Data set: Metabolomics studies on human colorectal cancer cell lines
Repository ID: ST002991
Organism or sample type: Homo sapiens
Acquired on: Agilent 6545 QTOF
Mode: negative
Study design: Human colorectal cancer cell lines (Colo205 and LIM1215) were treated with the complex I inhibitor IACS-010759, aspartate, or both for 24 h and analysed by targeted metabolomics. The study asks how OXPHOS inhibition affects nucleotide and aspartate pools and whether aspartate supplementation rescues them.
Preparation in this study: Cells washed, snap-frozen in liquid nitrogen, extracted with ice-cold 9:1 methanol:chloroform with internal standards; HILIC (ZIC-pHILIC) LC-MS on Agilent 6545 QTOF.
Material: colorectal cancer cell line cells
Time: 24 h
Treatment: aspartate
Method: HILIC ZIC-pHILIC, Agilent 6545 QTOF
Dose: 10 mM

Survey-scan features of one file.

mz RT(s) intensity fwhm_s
194.923 1315 2.3e3 9
257.925 1318 2.2e3 18
194.938 1318 1.9e3 9
188.998 1319 3.3e3 48
331.001 1319 2.1e3 22
204.913 1320 5.5e3 92
239.158 1320 2.3e3 36
444.997 1321 2.2e3 22
281.003 1324 2.3e3 83
366.843 1324 2.3e3 43
292.911 1325 4.6e3 18
204.930 1325 3.2e3 87
560.899 1325 2.4e3 11
188.981 1327 5.9e3 170
231.005 1327 2.2e3 87
310.923 1328 2.1e3 7
163.988 1329 2.1e3 131
111.005 1329 2.0e3 5
313.952 1330 2.1e3 11
138.956 1334 2.4e3 4
257.926 1335 2.2e3 13
435.106 1335 1.9e3 11
96.990 1335 4.6e3 9
352.097 1337 5.3e3 21
310.922 1337 2.8e3 4
234.926 1337 4.9e3 7
244.905 1338 3.5e3 78
128.021 1338 3.2e3 51
128.035 1338 2.1e3 130
292.911 1340 5.2e3 16
560.899 1340 2.2e3 7
178.911 1340 2.0e3 76
116.941 1341 3.1e3 20
244.924 1341 2.1e3 61
188.998 1342 3.2e3 120
139.014 1343 2.1e3 18
258.940 1343 4.0e3 55
174.971 1344 6.9e3 8
210.990 1346 2.2e3 42
352.097 1348 5.5e3 3
